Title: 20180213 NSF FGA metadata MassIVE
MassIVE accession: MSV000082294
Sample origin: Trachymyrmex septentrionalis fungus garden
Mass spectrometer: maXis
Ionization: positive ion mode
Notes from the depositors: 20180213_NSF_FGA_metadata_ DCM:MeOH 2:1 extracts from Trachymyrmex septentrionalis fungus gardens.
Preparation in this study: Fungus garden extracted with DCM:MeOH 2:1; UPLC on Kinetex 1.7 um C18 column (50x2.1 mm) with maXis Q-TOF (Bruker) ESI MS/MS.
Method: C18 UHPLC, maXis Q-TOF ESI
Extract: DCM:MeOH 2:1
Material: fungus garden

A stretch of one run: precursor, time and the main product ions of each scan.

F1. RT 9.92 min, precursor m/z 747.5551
strong (over 20%): 745.5251, 747.5589
weak (up to 20%): 119.0865, 147.1218, 148.1211, 152.9853, 165.1414, 181.0495, 233.1194, 307.1862, 324.2677, 326.1665, 327.2040, 399.3652, 405.3494, 407.3621, 423.3687, 429.2944, 445.3289, 445.3814, 459.3508, 461.3500, 477.3038, 659.4875, 673.5242, 715.4220, 744.5497, 745.1976

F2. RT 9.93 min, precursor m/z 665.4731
strong (over 20%): 211.0936, 633.4519, 634.4558, 665.4761
weak (up to 20%): 161.1338, 167.9935, 177.0538, 187.1394, 189.1797, 202.1648, 221.0435, 224.0981, 225.1109, 240.0484, 245.0310, 255.1133, 336.3241, 399.3373, 423.3638, 467.4117, 477.4242, 478.3800, 601.9592, 622.0118, 633.3856, 635.4540, 662.3777, 663.5032

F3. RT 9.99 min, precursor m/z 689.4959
strong (over 20%): 577.3687, 687.4953, 689.4969
weak (up to 20%): 115.9663, 123.1186, 171.0122, 177.1300, 181.0842, 195.0649, 218.1032, 223.0542, 225.1157, 226.1151, 243.2107, 249.1109, 313.2781, 363.2591, 423.3677, 424.3640, 437.3486, 439.3509, 465.2404, 466.2703, 578.3680, 579.4003, 617.4395, 647.4628, 649.9824

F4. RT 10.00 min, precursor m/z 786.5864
strong (over 20%): 674.4518, 784.5790, 786.5862
weak (up to 20%): 105.0313, 109.0978, 111.0825, 121.1056, 127.1089, 133.9741, 134.1062, 184.0754, 205.1223, 253.1414, 259.2069, 318.0185, 321.1695, 341.2885, 407.3722, 477.3939, 481.2911, 506.3069, 563.2260, 575.4905, 672.4420, 673.4556, 675.4537, 747.5419, 784.4799

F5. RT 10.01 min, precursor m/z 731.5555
strong (over 20%): 307.1921, 309.2034, 423.3614, 729.5349, 731.5557
weak (up to 20%): 121.1022, 151.0750, 163.1462, 199.1541, 217.1987, 281.2160, 293.1396, 296.2272, 297.1797, 311.2232, 323.1412, 324.1611, 393.3056, 408.3684, 409.3761, 437.3401, 459.3218, 460.3343, 461.3333, 468.2432, 475.3126, 478.2968, 729.6194

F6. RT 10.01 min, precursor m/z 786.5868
strong (over 20%): 786.5831
weak (up to 20%): 120.0906, 125.1323, 182.1545, 184.0732, 187.0784, 189.1648, 203.1771, 215.1772, 223.1301, 235.1051, 249.1203, 258.2294, 421.3453, 545.3239, 562.3306, 575.3798, 575.5010, 617.4471, 673.4556, 674.4517, 675.3875, 675.4727, 742.4992, 783.5455, 784.1184, 784.5706, 784.8773

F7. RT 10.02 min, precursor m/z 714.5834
strong (over 20%): 122.1038, 151.0763, 191.1809, 197.0789, 199.0164, 223.0622, 241.0708, 242.0753, 341.2875, 405.3561, 407.3434, 407.3643, 419.3204, 423.3566, 424.3706, 437.3420, 438.3413, 439.3516, 440.3610, 454.3550, 574.4910
weak (up to 20%): 131.0826, 170.0815, 179.0347, 199.1469, 238.1467, 316.1454, 453.2196

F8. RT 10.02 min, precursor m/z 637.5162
strong (over 20%): 100.0784, 137.1318, 423.3609
weak (up to 20%): 121.1041, 123.0779, 133.0940, 155.0875, 168.1469, 181.0796, 181.1019, 191.1009, 195.1377, 219.1729, 229.1574, 278.1756, 287.2122, 310.3033, 311.2695, 335.2447, 397.3443, 423.3077, 424.3563, 432.3206, 433.3691, 575.4552, 576.4512, 617.4072, 635.4634

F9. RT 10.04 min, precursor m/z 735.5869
strong (over 20%): 205.1984, 243.0329, 263.0437, 281.0558, 283.0401, 286.0610, 287.0699, 291.1918, 309.2064, 391.2633, 392.2755, 407.3669, 409.3881, 423.3627, 437.3363, 521.3970, 591.5330, 651.5327, 653.4188, 719.5287, 732.5250, 732.5701, 733.5641, 735.5825
weak (up to 20%): 410.2698, 424.3713, 654.3998, 731.5448

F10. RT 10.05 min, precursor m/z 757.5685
strong (over 20%): 757.5684
weak (up to 20%): 109.1069, 109.1246, 121.0980, 149.0606, 161.1342, 175.1124, 177.1567, 184.0701, 217.1598, 233.1498, 259.2171, 263.1960, 267.1820, 288.1949, 323.2326, 335.2273, 351.1872, 423.3638, 425.3231, 459.3296, 467.3455, 515.3880, 645.4388, 645.4803, 715.5303, 755.5057, 755.5543

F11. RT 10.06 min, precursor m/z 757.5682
strong (over 20%): 755.5076, 755.5745, 757.5705
weak (up to 20%): 99.0429, 181.1271, 184.0690, 189.1665, 217.2012, 253.2364, 285.2550, 334.2095, 335.2123, 335.2527, 337.1856, 337.2322, 349.1908, 391.3442, 423.3578, 424.3711, 425.3625, 432.2346, 437.3436, 445.3308, 515.3868, 645.4457, 691.5090, 754.5634, 755.4268

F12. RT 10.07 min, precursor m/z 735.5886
strong (over 20%): 137.1397, 269.2223, 283.1121, 293.2112, 297.1322, 309.2102, 311.2177, 421.3452, 423.3627, 424.3709, 466.3164, 593.3833, 731.5495, 732.5588, 733.5689
weak (up to 20%): 117.9605, 215.1767, 229.1820, 245.0390, 257.2233, 263.1179, 391.2559, 409.3523, 438.4721, 477.3433, 521.4044, 595.3892, 693.4338

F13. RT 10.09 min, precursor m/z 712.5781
strong (over 20%): 159.1163, 161.1312, 175.1419, 191.1793, 198.1066, 203.1461, 203.1824, 218.1637, 221.0541, 239.0546, 240.0491, 299.2454, 405.3508, 421.3496, 422.3492, 423.3566, 437.3459, 438.3512, 439.3538, 453.3377, 533.4073, 573.4925, 709.5585
weak (up to 20%): 137.1355, 177.1708, 205.1628, 277.2469, 383.3052

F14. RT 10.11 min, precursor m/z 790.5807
strong (over 20%): 548.3926, 786.5741, 787.6055, 788.5587, 790.5817
weak (up to 20%): 138.0325, 147.1202, 171.0878, 184.0706, 192.1829, 195.1048, 203.0656, 203.1805, 279.0854, 340.2210, 381.2532, 445.2935, 537.3483, 575.5236, 661.4826, 675.4741, 678.4821, 733.5442, 735.6105, 749.5552, 775.5991, 787.5539, 788.6013

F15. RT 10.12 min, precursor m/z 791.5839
strong (over 20%): 789.5515, 789.5919, 791.5783
weak (up to 20%): 95.0897, 135.1180, 191.0127, 217.1959, 260.1683, 279.0912, 305.0978, 337.2172, 351.1422, 367.2440, 405.3660, 430.4049, 520.3397, 523.7684, 576.5281, 593.3684, 621.4570, 625.2987, 678.4532, 733.5303, 744.5399, 751.5693, 765.4670, 787.5890, 788.5329

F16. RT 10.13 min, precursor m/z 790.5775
strong (over 20%): 790.5735
weak (up to 20%): 171.0423, 174.0163, 181.0861, 217.1602, 230.1393, 232.1428, 267.2078, 335.2056, 337.2614, 349.1974, 353.1274, 353.2268, 394.1594, 448.2872, 461.3124, 463.3591, 476.2885, 552.1937, 575.4946, 623.4343, 679.4361, 708.9622, 786.5897, 786.6406, 787.0468, 787.5768, 788.5840

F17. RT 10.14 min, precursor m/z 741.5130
strong (over 20%): 599.5020, 739.1817, 739.5445, 741.5045
weak (up to 20%): 95.0841, 109.1040, 110.1042, 111.0854, 113.0931, 123.1145, 150.0267, 165.1616, 173.0618, 203.1398, 213.1608, 270.2259, 277.1522, 338.2777, 407.3741, 408.3235, 428.2466, 465.2561, 600.5070, 601.5172, 649.4584, 737.5728, 738.8372, 739.8292

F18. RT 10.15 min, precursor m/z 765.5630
strong (over 20%): 337.2132, 763.5054, 763.5800, 765.5676
weak (up to 20%): 164.0075, 165.0859, 188.1030, 199.1545, 203.1289, 238.1171, 330.1352, 338.2162, 341.3254, 349.2011, 351.6602, 407.3606, 424.3727, 437.3084, 437.3448, 482.4547, 621.4872, 622.4978, 663.2333, 719.5106, 747.5565, 748.5461, 761.5846, 762.5049

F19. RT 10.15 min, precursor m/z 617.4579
strong (over 20%): 181.0842, 209.0778, 617.4515
weak (up to 20%): 135.1752, 151.1494, 167.9939, 169.0883, 181.1089, 211.0928, 212.0582, 212.0986, 226.0844, 228.0725, 246.9204, 331.0812, 336.0186, 393.9874, 395.9717, 413.9670, 433.8001, 450.2911, 523.0527, 540.0052, 557.8876, 557.9904, 558.0297, 614.5084, 615.4479

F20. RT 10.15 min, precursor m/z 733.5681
strong (over 20%): 731.5566, 733.5685
weak (up to 20%): 107.0878, 109.1048, 121.1044, 124.0423, 259.1381, 295.0991, 295.2505, 297.1618, 310.2092, 311.2812, 312.2180, 321.1981, 409.3837, 423.3709, 424.3664, 461.3395, 462.3263, 499.3701, 553.4710, 624.4022, 652.4527, 653.4090, 658.3859, 693.5753, 707.5649, 715.5297

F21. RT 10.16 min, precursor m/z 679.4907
strong (over 20%): 225.1088, 647.4647, 648.4720, 679.4921
weak (up to 20%): 226.1158, 267.1240, 445.3416, 477.3781, 649.4797, 677.5096

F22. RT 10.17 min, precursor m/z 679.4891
strong (over 20%): 225.1112, 647.4692, 648.4681, 679.4939
weak (up to 20%): 163.1546, 226.1140, 227.1122, 239.0903, 267.1208, 278.2461, 647.5834, 649.4760, 676.5286, 677.4117, 677.4734, 677.5157

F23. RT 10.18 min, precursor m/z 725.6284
strong (over 20%): 107.0958, 121.1032, 135.1203, 139.1084, 157.1248, 209.1932, 227.2001, 233.1556, 237.2207, 255.2309, 445.4141, 463.4109
weak (up to 20%): 145.1087, 159.1671, 196.0936, 221.1568, 274.0325, 285.1938, 424.3670, 435.3761, 453.2850, 454.4329, 464.4180, 481.4295, 515.2798, 707.6091, 723.5089, 723.5617

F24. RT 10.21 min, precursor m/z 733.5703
strong (over 20%): 423.3619, 731.5539, 733.5710
weak (up to 20%): 150.1375, 166.0951, 177.1308, 182.1893, 218.1657, 233.1160, 233.1562, 243.1635, 245.0178, 279.2300, 293.2022, 294.2096, 310.1898, 311.2195, 325.2026, 327.0673, 406.3618, 407.3716, 423.4034, 424.3621, 439.3555, 461.3362, 475.3148, 596.4857, 730.5431

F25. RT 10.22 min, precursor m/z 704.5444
strong (over 20%): 190.1235, 191.1799, 233.1528, 245.1186, 286.1449, 304.1566, 305.1582, 322.1688, 350.1582, 434.2870, 435.2926, 437.3372, 462.2837, 704.5392
weak (up to 20%): 149.1313, 188.1066, 219.1736, 227.1862, 263.1292, 297.1228, 323.1711, 388.2922, 423.3636, 438.3322, 450.7852, 463.2823, 574.4027, 663.4832

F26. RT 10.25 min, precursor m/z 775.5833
strong (over 20%): 335.2163, 365.1937, 773.5726, 775.5856
weak (up to 20%): 194.1309, 195.1073, 225.0815, 259.2108, 266.9438, 271.2254, 293.2071, 302.1750, 319.2244, 333.2108, 336.2271, 337.2348, 367.2609, 368.2122, 437.3552, 440.3748, 452.9874, 461.3327, 529.3717, 593.3751, 594.3830, 733.5327, 757.5599, 773.4905

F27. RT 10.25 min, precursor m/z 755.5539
strong (over 20%): 148.0651, 151.0961, 184.0538, 207.0981, 231.2114, 232.1094, 274.1546, 287.1623, 320.2401, 324.1791, 333.2056, 350.2027, 363.1563, 405.3507, 411.3695, 421.3459, 422.3433, 433.3103, 437.3352, 439.3591, 456.3400, 461.3412, 589.8834, 627.4719, 751.5849, 752.5974, 753.5383, 753.5805

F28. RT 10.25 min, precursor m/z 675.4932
strong (over 20%): 111.1243, 137.1362, 237.1093, 239.1267, 267.1247, 268.1288, 293.2079, 645.4755, 673.5106, 675.4885
weak (up to 20%): 124.0904, 163.1358, 165.1500, 179.0376, 189.1570, 217.1182, 253.1599, 263.0930, 280.8441, 295.2219, 310.2880, 311.2811, 369.1722, 518.3899, 633.4770, 646.5288, 647.4731, 649.0511

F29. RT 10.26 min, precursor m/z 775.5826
strong (over 20%): 351.2127, 423.3632, 757.5610, 773.5650, 775.5739
weak (up to 20%): 195.1082, 197.0836, 259.2048, 277.1982, 299.0587, 319.2273, 323.1864, 335.1899, 335.2094, 337.2316, 365.2031, 367.2073, 395.1846, 445.3387, 495.3352, 574.4526, 732.5675, 733.5646, 757.6003, 758.5757, 759.5540, 759.5976, 771.5595

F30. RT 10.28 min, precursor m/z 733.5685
strong (over 20%): 731.5652, 733.5747
weak (up to 20%): 181.0845, 237.2156, 247.1190, 281.2523, 293.2104, 293.3309, 294.2147, 295.2364, 328.1777, 333.2108, 423.3696, 424.3796, 425.3620, 446.3662, 451.0527, 461.3525, 462.3282, 462.3503, 463.3669, 477.3374, 479.3427, 591.5364, 639.4281, 720.4890, 729.5446, 730.5516

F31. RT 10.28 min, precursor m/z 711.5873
strong (over 20%): 95.0217, 123.1188, 173.0970, 175.1409, 187.1508, 217.1950, 219.1773, 285.2184, 299.1453, 325.1826, 389.3159, 403.3336, 407.3439, 421.3563, 422.3541, 423.3639, 424.3651, 435.3314, 437.3402, 439.3630, 453.3456, 573.4876, 663.4410, 709.5319
weak (up to 20%): 95.0854, 138.1361, 257.1492, 329.2419

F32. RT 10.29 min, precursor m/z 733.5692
strong (over 20%): 423.3587, 731.5523, 733.5693
weak (up to 20%): 109.0762, 121.0983, 152.0460, 163.1442, 229.1603, 233.1516, 255.2196, 257.1526, 293.2057, 313.2521, 323.1466, 327.0783, 413.3395, 423.4185, 424.3619, 458.7979, 461.3400, 462.3439, 475.3304, 476.3421, 479.3445, 483.3848, 608.3804, 667.4966, 731.8509

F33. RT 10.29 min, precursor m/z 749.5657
strong (over 20%): 259.1664, 445.3344, 733.5771, 747.5407, 749.5638
weak (up to 20%): 138.0917, 144.0958, 167.0586, 243.1348, 255.2104, 256.1473, 257.1481, 258.1655, 263.1650, 263.2022, 267.1945, 270.2423, 311.1759, 393.3077, 459.3225, 490.2553, 515.3766, 692.5906, 703.5851, 729.5378, 731.5461, 745.5728, 746.5781

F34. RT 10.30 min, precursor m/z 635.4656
strong (over 20%): 195.1026, 197.0789, 635.4681
weak (up to 20%): 117.9621, 159.1047, 163.1200, 185.0780, 191.1755, 193.1091, 196.1003, 197.0284, 198.0766, 199.0783, 223.1441, 227.1262, 236.0242, 311.2958, 322.0428, 461.2054, 469.1930, 569.9996, 631.4902, 632.3970, 632.5312, 633.1560, 633.4025, 633.4548, 633.5020

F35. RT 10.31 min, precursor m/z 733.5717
strong (over 20%): 424.3623, 731.5574, 733.5782
weak (up to 20%): 179.0881, 213.1611, 215.1453, 244.1161, 245.1215, 246.1657, 247.0470, 258.2291, 263.0456, 283.0430, 288.0462, 307.1912, 309.2034, 311.2298, 313.0303, 405.3488, 407.3841, 423.3604, 425.3719, 450.0518, 461.3127, 467.3246, 475.3129, 662.5253, 730.5607

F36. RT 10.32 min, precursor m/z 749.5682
strong (over 20%): 245.1510, 257.1515, 259.1690, 261.1826, 749.5751
weak (up to 20%): 243.1399, 244.1398, 246.1495, 258.1592, 260.1701, 262.1856, 311.1527, 389.1479, 447.3593, 513.3879, 732.5583, 734.5426, 746.5973, 747.5551, 747.6177

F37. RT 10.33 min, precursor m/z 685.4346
strong (over 20%): 685.4428
weak (up to 20%): 135.1241, 158.9800, 175.1379, 217.1545, 265.1732, 266.1799, 269.1858, 273.2152, 308.2328, 347.9187, 381.3119, 401.0557, 407.3617, 409.3842, 412.3576, 414.3534, 494.3131, 497.2696, 585.9611, 641.4680, 644.5043, 650.4844, 665.5436, 682.1472, 682.2662, 682.5091, 683.5046

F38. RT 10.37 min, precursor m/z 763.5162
strong (over 20%): 101.0725, 760.5915
weak (up to 20%): 97.0750, 102.0802, 105.0711, 164.0105, 167.0673, 190.0380, 192.1780, 271.1226, 311.2287, 338.2382, 408.2470, 420.3408, 551.3521, 552.3298, 607.3856, 608.2828, 621.4785, 622.4919, 649.2938, 664.3160, 719.4709, 729.5267, 731.5928, 738.8496, 759.5681, 761.6044

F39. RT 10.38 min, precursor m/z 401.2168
strong (over 20%): 324.6512, 352.6782, 353.1830, 353.6836
weak (up to 20%): 123.1102, 124.0859, 147.1160, 151.9786, 224.1071, 233.0817, 246.0422, 246.0966, 248.0748, 249.0692, 295.1967, 297.1206, 317.1328, 319.1046, 320.9745, 329.9909, 345.6579, 354.1858, 356.9647, 359.0193, 359.9872, 367.9892, 373.9642, 399.3151

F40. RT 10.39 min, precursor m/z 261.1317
strong (over 20%): 261.1351
weak (up to 20%): 121.0662, 135.9937, 185.0421, 203.8682, 206.1310, 218.1659, 228.9121

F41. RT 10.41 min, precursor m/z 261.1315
strong (over 20%): 261.1320
weak (up to 20%): 162.9785, 186.0529, 192.8633, 193.9911, 194.8698, 215.8895

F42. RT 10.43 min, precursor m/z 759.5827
strong (over 20%): 421.3545, 756.5269, 757.5134, 757.5818, 759.5935
weak (up to 20%): 95.0878, 97.0762, 101.0640, 164.0079, 167.1425, 217.1188, 312.2924, 321.2590, 335.2231, 339.2509, 340.2539, 349.2381, 397.4236, 465.0135, 539.0023, 599.5057, 600.5115, 645.9978, 656.9653, 689.5093, 717.5629, 730.5507, 755.5483

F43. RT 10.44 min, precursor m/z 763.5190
strong (over 20%): 101.0733, 295.2248, 337.2344, 445.3475, 528.3685, 621.4792, 719.4755, 759.6042, 760.5888, 761.5969
weak (up to 20%): 164.0065, 182.0895, 184.0812, 231.2034, 241.2083, 325.2133, 335.2139, 339.2389, 340.2127, 351.1997, 455.3586, 465.3388, 500.2914, 599.5184, 619.3815, 705.5483, 719.5140, 731.6004

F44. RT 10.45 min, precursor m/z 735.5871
strong (over 20%): 732.5604, 733.5820, 735.5891
weak (up to 20%): 135.1177, 149.1375, 162.9839, 245.0359, 255.2168, 256.1366, 263.0461, 281.0554, 286.0619, 288.0492, 291.2029, 306.0531, 309.2024, 327.0788, 423.3616, 459.3254, 462.3426, 463.2785, 477.3301, 479.3434, 480.3515, 597.4797, 717.5438, 718.5478, 731.5526

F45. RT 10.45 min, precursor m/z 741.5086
strong (over 20%): 423.3689, 739.1707, 741.5154
weak (up to 20%): 163.1569, 195.1812, 224.0372, 231.1766, 251.2078, 262.1648, 267.1840, 299.2521, 312.1607, 321.2035, 352.2362, 355.1974, 453.3372, 468.2937, 481.3367, 481.3661, 599.5040, 615.3877, 685.4452, 737.5954, 738.5880, 738.8436, 738.9997, 739.5862, 739.8538

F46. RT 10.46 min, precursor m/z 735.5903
strong (over 20%): 733.5692, 735.5877
weak (up to 20%): 122.1395, 171.0013, 245.0072, 245.0323, 247.0249, 263.0398, 265.0355, 281.0514, 286.0521, 288.0540, 307.1951, 309.2052, 311.2160, 377.2494, 409.4021, 421.3456, 423.3603, 476.3039, 477.3254, 479.3073, 479.3518, 480.3543, 591.5270, 717.5663, 731.5575, 732.5616

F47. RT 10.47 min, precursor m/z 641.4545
strong (over 20%): 233.0769, 641.4501
weak (up to 20%): 193.0489, 231.2080, 233.1201, 234.0785, 235.0952, 298.2839, 359.3041, 623.5702, 638.5591

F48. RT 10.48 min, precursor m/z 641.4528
strong (over 20%): 233.0772, 641.4528
weak (up to 20%): 161.1317, 234.0774, 235.0894, 639.4247

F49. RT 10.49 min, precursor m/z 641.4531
strong (over 20%): 233.0771, 641.4489
weak (up to 20%): 115.0793, 122.0592, 124.0178, 163.1518, 205.2027, 232.9767, 233.1164, 234.0807, 235.0793, 237.1057, 306.3311, 310.3085, 311.2859, 328.3204, 336.9903, 424.3872, 514.5277, 601.0577, 617.9098, 632.7930, 639.4103, 639.4770

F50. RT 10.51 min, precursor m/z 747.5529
strong (over 20%): 745.5643, 747.5510
weak (up to 20%): 121.1008, 147.1136, 167.1530, 173.1214, 188.1477, 199.1450, 229.1684, 229.1967, 247.2094, 295.1295, 309.2123, 321.2135, 321.2377, 423.3621, 448.3638, 489.3035, 491.3111, 492.3197, 624.4852, 629.3606, 678.8938, 707.5584, 729.5347, 743.5225, 745.0309, 745.7524

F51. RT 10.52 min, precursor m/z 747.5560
strong (over 20%): 745.5695, 747.5526
weak (up to 20%): 149.1314, 162.9855, 177.1685, 309.1992, 317.1720, 326.1628, 333.2389, 335.2159, 341.2281, 365.1490, 389.1901, 416.3309, 447.3201, 480.3439, 534.4368, 578.5570, 660.5015, 703.5626, 707.5405, 717.5319, 719.2436, 729.5629, 730.5468, 743.6098, 744.5229, 744.5593
